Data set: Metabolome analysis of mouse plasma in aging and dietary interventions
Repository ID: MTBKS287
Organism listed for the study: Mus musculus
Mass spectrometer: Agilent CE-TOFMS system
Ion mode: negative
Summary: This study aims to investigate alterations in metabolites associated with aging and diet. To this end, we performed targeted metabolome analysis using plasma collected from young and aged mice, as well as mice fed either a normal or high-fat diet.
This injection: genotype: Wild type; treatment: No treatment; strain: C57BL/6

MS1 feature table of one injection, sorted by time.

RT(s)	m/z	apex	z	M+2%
905	91.037	1.5e3	-	-
906	119.962	6.5e3	-	-
906	58.971	4.3e3	-	-
906	60.826	2.7e3	-	-
906	61.345	2.0e3	-	-
906	123.993	1.8e3	-	-
906	152.063	1.6e3	-	-
907	124.035	2.1e3	-	-
907	77.022	1.7e3	-	-
908	89.024	2.4e3	-	-
909	120.382	4.4e3	-	-
909	60.935	2.4e3	-	-
909	120.945	2.4e3	-	-
909	682.023	1.6e3	-	-
909	58.463	1.6e3	-	-
909	61.545	1.7e3	-	-
910	92.162	5.6e3	-	-
910	120.312	5.0e3	-	-
910	92.369	2.9e3	-	-
910	194.988	2.8e3	-	-
910	118.166	1.9e3	-	-
911	61.089	3.2e3	-	-
911	118.653	1.7e3	-	-
911	118.742	1.7e3	-	-
912	59.945	7.5e3	-	-
912	123.990	1.8e3	-	-
912	92.632	1.6e3	-	-
913	119.975	6.3e3	-	-
913	106.025	1.6e3	-	-
913	119.873	7.5e3	-	-
913	60.184	6.5e3	-	-
913	294.981	2.0e3	-	-
913	61.609	1.7e3	-	-
914	121.207	2.4e3	-	-
915	61.344	2.2e3	-	-
915	65.998	1.4e3	-	-
915	61.181	2.3e3	-	-
915	344.976	1.4e3	-	-
916	118.267	1.9e3	-	-
916	152.063	1.9e3	-	-
917	129.053	5.0e3	-	-
917	60.609	3.4e3	-	-
917	61.254	2.1e3	-	-
917	106.021	1.7e3	-	-
917	141.014	1.3e3	-	-
918	119.898	7.3e3	-	-
918	58.941	4.6e3	-	-
918	92.224	4.6e3	-	-
919	58.789	4.3e3	-	-
919	194.983	2.5e3	-	-
919	118.489	1.7e3	-	-
919	121.740	1.4e3	-	-
920	58.918	3.9e3	-	-
920	60.726	2.9e3	-	-
920	131.036	1.8e3	-	-
921	58.838	4.0e3	-	-
921	121.419	1.8e3	-	-
921	73.030	1.4e3	-	-
922	120.280	5.0e3	-	-
922	77.023	1.7e3	-	-
923	144.991	2.2e3	-	-
923	61.340	2.1e3	-	-
923	66.001	1.3e3	-	-
923	60.202	6.2e3	-	-
923	92.162	5.9e3	-	-
923	152.059	1.9e3	-	-
923	117.966	1.6e3	-	-
924	212.001	4.5e3	-	-
925	60.586	3.5e3	-	-
925	92.509	2.0e3	-	-
925	194.984	2.5e3	-	-
925	106.025	1.9e3	-	-
926	120.173	6.9e3	-	-
926	60.184	6.5e3	-	-
926	61.445	1.8e3	-	-
927	61.472	1.9e3	-	-
927	61.212	2.3e3	-	-
927	94.992	1.9e3	-	-
927	118.110	1.8e3	-	-
927	118.755	1.6e3	-	-
928	60.166	7.0e3	-	-
928	118.046	1.8e3	-	-
929	92.185	5.1e3	-	-
929	58.901	3.8e3	-	-
929	120.907	2.4e3	-	-
929	118.971	1.8e3	-	-
929	118.248	1.8e3	-	-
929	89.027	1.8e3	-	-
929	121.688	1.5e3	-	-
929	344.977	1.4e3	-	-
930	118.514	1.9e3	-	-
930	62.085	1.4e3	-	-
931	60.405	4.6e3	-	-
931	92.336	3.2e3	-	-
931	122.036	2.6e3	-	-
931	123.991	1.8e3	-	-
931	118.147	1.8e3	-	-
931	61.185	2.3e3	-	-
931	118.387	1.8e3	-	-
932	121.727	1.5e3	-	-
933	134.043	2.9e3	-	-
933	60.536	3.7e3	-	-
934	137.047	2.2e3	-	-
934	682.021	1.4e3	-	-
935	120.625	3.4e3	-	-
935	121.329	1.9e3	-	-
935	61.436	1.9e3	-	-
936	60.863	2.6e3	-	-
937	61.486	1.8e3	-	-
937	150.048	1.6e3	-	-
937	121.945	1.3e3	-	-
937	92.313	3.3e3	-	-
938	120.708	2.9e3	-	-
938	118.185	1.8e3	-	-
939	119.974	6.2e3	-	-
939	60.609	3.7e3	-	-
939	120.677	3.3e3	-	-
939	132.029	1.7e3	-	-
941	144.990	2.2e3	-	-
942	58.535	3.2e3	-	-
942	89.025	1.9e3	-	-
943	194.988	2.7e3	-	-
943	122.041	2.5e3	-	-
943	118.311	1.8e3	-	-
943	121.534	1.7e3	-	-
943	72.994	1.5e3	-	-
943	682.021	1.4e3	-	-
944	135.032	5.7e3	-	-
944	60.464	4.1e3	-	-
944	118.406	2.0e3	-	-
944	118.501	1.8e3	-	-
945	135.028	5.9e3	-	-
945	120.715	3.0e3	-	-
945	120.817	2.7e3	-	-
945	58.580	3.3e3	-	-
945	106.020	1.7e3	-	-
946	60.772	2.9e3	-	-
946	682.030	1.4e3	-	-
947	120.173	6.9e3	-	-
947	118.533	1.8e3	-	-
948	120.907	2.4e3	-	-
949	119.981	5.9e3	-	-
949	92.190	5.0e3	-	-
949	60.908	2.5e3	-	-
950	120.791	2.7e3	-	-
950	118.628	1.8e3	-	-
951	117.055	2.4e3	-	-
951	118.217	1.9e3	-	-
951	61.920	1.4e3	-	-
952	60.166	6.7e3	-	-
953	121.278	1.9e3	-	-
953	60.609	3.4e3	-	-
954	120.971	2.2e3	-	-
955	119.904	7.2e3	-	-
955	118.964	1.6e3	-	-
955	121.560	1.6e3	-	-
955	94.015	4.2e3	-	-
957	61.090	3.0e3	-	-
957	61.865	1.4e3	-	-
957	120.779	2.7e3	-	-
957	121.451	1.8e3	-	-
957	94.992	1.8e3	-	-
958	60.166	6.6e3	-	-
958	61.413	2.0e3	-	-
958	121.843	1.5e3	-	-
959	61.208	2.2e3	-	-
959	123.989	1.9e3	-	-
959	106.021	1.8e3	-	-
959	58.744	4.0e3	-	-
959	92.498	2.2e3	-	-
960	61.112	2.6e3	-	-
961	194.989	2.6e3	-	-
961	124.035	1.9e3	-	-
961	62.057	1.4e3	-	-
962	60.274	5.6e3	-	-
962	58.842	4.2e3	-	-
962	118.299	2.0e3	-	-
963	120.396	4.3e3	-	-
963	60.917	2.5e3	-	-
963	118.927	1.9e3	-	-
963	117.934	1.4e3	-	-
963	60.428	4.7e3	-	-
963	58.776	4.1e3	-	-
963	60.885	2.8e3	-	-
965	120.306	4.9e3	-	-
965	682.031	1.5e3	-	-
965	60.663	3.5e3	-	-
965	60.926	2.4e3	-	-
965	123.989	1.8e3	-	-
965	150.048	1.4e3	-	-
966	118.343	2.0e3	-	-
966	118.971	1.7e3	-	-
967	120.900	2.5e3	-	-
967	118.933	1.9e3	-	-
967	89.021	1.7e3	-	-
969	61.810	1.4e3	-	-
969	61.847	1.3e3	-	-
970	137.042	2.1e3	-	-
970	118.407	1.9e3	-	-
970	94.991	1.9e3	-	-
970	61.632	1.6e3	-	-
970	121.624	1.5e3	-	-
971	179.020	2.8e3	-	-
971	62.028	2.4e3	-	-
971	118.148	1.9e3	-	-
972	61.536	1.7e3	-	-
972	121.881	1.4e3	-	-
973	58.704	4.2e3	-	-
973	60.636	3.5e3	-	-
973	294.982	2.0e3	-	-
973	121.406	2.0e3	-	-
973	118.267	1.9e3	-	-
973	58.740	4.3e3	-	-
973	124.035	2.0e3	-	-
973	89.024	1.6e3	-	-
974	60.166	6.9e3	-	-
975	94.015	4.5e3	-	-
975	167.019	2.7e3	-	-
975	75.980	2.6e3	-	-
975	58.625	3.8e3	-	-
976	121.598	1.5e3	-	-
977	58.941	4.4e3	-	-
977	120.472	4.1e3	-	-
977	60.491	4.1e3	-	-
979	58.499	2.5e3	-	-
979	121.727	1.4e3	-	-
980	60.899	2.6e3	-	-
980	118.311	1.9e3	-	-
981	120.958	2.5e3	-	-
981	118.274	2.0e3	-	-
981	124.040	1.7e3	-	-
981	60.256	6.0e3	-	-
981	61.235	2.3e3	-	-
981	89.028	1.8e3	-	-
982	92.190	4.8e3	-	-
982	121.278	2.1e3	-	-
982	118.933	1.7e3	-	-
982	123.990	1.6e3	-	-
983	58.687	3.8e3	-	-
983	61.090	3.1e3	-	-
983	92.341	3.1e3	-	-
983	118.964	1.6e3	-	-
983	61.874	1.4e3	-	-
984	94.016	4.6e3	-	-
984	120.907	2.3e3	-	-
984	61.372	2.0e3	-	-
985	60.184	6.6e3	-	-
985	120.689	3.0e3	-	-
987	60.274	5.5e3	-	-
987	194.984	2.9e3	-	-
987	144.991	2.4e3	-	-
987	120.984	2.2e3	-	-
987	101.026	1.6e3	-	-
988	60.564	3.7e3	-	-
988	60.954	2.3e3	-	-
988	94.992	1.8e3	-	-
990	58.660	3.8e3	-	-
990	60.740	3.0e3	-	-
990	147.049	2.8e3	-	-
990	150.048	1.5e3	-	-
990	121.829	1.3e3	-	-
991	59.954	7.2e3	-	-
991	60.410	4.8e3	-	-
991	60.718	3.2e3	-	-
991	118.185	2.0e3	-	-
991	92.637	1.6e3	-	-
991	121.599	1.6e3	-	-
992	58.468	1.7e3	-	-
993	120.568	3.6e3	-	-
993	62.085	1.5e3	-	-
993	60.166	6.8e3	-	-
993	120.613	3.3e3	-	-
993	106.025	1.8e3	-	-
994	58.820	4.1e3	-	-
994	124.035	1.9e3	-	-
994	121.817	1.3e3	-	-
995	120.173	7.2e3	-	-
995	61.162	2.4e3	-	-
995	118.299	1.9e3	-	-
995	61.564	1.8e3	-	-
995	60.360	4.9e3	-	-
995	120.728	2.9e3	-	-
995	77.022	2.1e3	-	-
996	194.989	2.3e3	-	-
997	61.363	1.9e3	-	-
997	61.765	1.5e3	-	-
997	61.354	2.0e3	-	-
999	59.913	8.2e3	-	-
999	89.026	2.0e3	-	-
999	106.021	1.8e3	-	-
999	121.753	1.4e3	-	-
1000	118.621	1.7e3	-	-
1001	118.312	2.0e3	-	-
1001	123.990	1.8e3	-	-
1001	121.464	1.8e3	-	-
1001	118.419	1.8e3	-	-
1002	92.649	1.5e3	-	-
1003	152.063	1.6e3	-	-
1003	61.563	1.7e3	-	-
1004	61.208	2.3e3	-	-
1004	144.995	2.3e3	-	-
1005	89.028	1.7e3	-	-
1005	65.998	1.4e3	-	-
1005	61.263	2.0e3	-	-
1005	118.388	1.9e3	-	-
1005	72.995	1.4e3	-	-
1006	121.368	2.0e3	-	-
1006	118.071	1.8e3	-	-
1007	121.137	2.7e3	-	-
1007	61.180	2.4e3	-	-
1007	61.957	1.4e3	-	-
1007	60.392	4.6e3	-	-
1007	124.040	1.8e3	-	-
1008	92.190	4.7e3	-	-
1008	106.025	1.8e3	-	-
1009	60.184	6.6e3	-	-
1009	118.148	1.9e3	-	-
1009	77.022	1.4e3	-	-
1010	92.218	4.5e3	-	-
1010	118.375	1.9e3	-	-
1011	120.613	3.2e3	-	-
1011	118.754	1.6e3	-	-
1011	92.313	3.2e3	-	-
1011	60.672	3.2e3	-	-
1011	118.520	1.8e3	-	-
1012	59.918	7.9e3	-	-
1013	119.936	6.7e3	-	-
1013	58.937	4.4e3	-	-
1013	58.740	4.1e3	-	-
1013	60.609	3.5e3	-	-
1013	120.926	2.4e3	-	-
1013	118.673	1.8e3	-	-
1013	92.627	1.6e3	-	-
1013	389.105	2.2e3	-	-
1014	58.967	4.4e3	-	-
1014	60.754	3.0e3	-	-
1014	122.980	2.4e3	-	-
1015	92.162	5.9e3	-	-
1015	60.935	2.6e3	-	-
1015	61.094	3.0e3	-	-
1015	60.863	2.7e3	-	-
1015	61.281	2.1e3	-	-
1015	256.049	1.9e3	-	-
1015	121.868	1.4e3	-	-
1016	58.678	4.0e3	-	-
1016	66.001	1.4e3	-	-
1017	60.396	4.5e3	-	-
1017	119.988	6.0e3	-	-
1017	60.473	4.1e3	-	-
1017	120.670	3.2e3	-	-
1017	61.628	1.6e3	-	-
1018	59.959	7.2e3	-	-
1018	194.984	3.0e3	-	-
1018	92.565	1.6e3	-	-
1020	60.446	4.2e3	-	-
1020	60.899	2.5e3	-	-
1020	123.990	1.5e3	-	-
1020	58.651	4.1e3	-	-
1021	60.776	2.8e3	-	-
1021	94.991	2.2e3	-	-
1022	61.737	1.4e3	-	-
1022	92.363	2.8e3	-	-
1022	92.425	2.3e3	-	-
1022	121.618	1.5e3	-	-
1023	150.048	1.7e3	-	-
1024	682.021	1.6e3	-	-
1024	65.998	1.3e3	-	-
1024	92.196	4.6e3	-	-
1024	144.996	2.3e3	-	-
1026	231.209	2.2e3	-	-
1026	61.326	1.9e3	-	-
1026	61.390	1.9e3	-	-
1026	106.021	1.8e3	-	-
1026	61.609	1.5e3	-	-
1026	61.929	1.4e3	-	-
1026	119.898	7.3e3	-	-
1027	124.037	1.9e3	-	-
1028	119.988	6.2e3	-	-
1028	233.064	4.6e3	-	-
1028	120.728	2.8e3	-	-
1028	61.208	2.3e3	-	-
1029	92.649	1.4e3	-	-
1030	120.600	3.4e3	-	-
1030	92.582	1.5e3	-	-
1030	60.202	6.4e3	-	-
1030	60.396	4.4e3	-	-
1030	58.753	4.1e3	-	-
1031	233.069	4.4e3	-	-
1031	194.988	2.5e3	-	-
1031	150.043	1.5e3	-	-
1032	118.578	1.7e3	-	-
1032	120.779	2.7e3	-	-
1032	61.358	2.1e3	-	-
1032	89.023	1.8e3	-	-
1033	62.028	2.3e3	-	-
1033	118.927	1.8e3	-	-
1033	178.058	1.7e3	-	-
1034	62.033	2.1e3	-	-
1034	58.749	4.2e3	-	-
1034	120.920	2.4e3	-	-
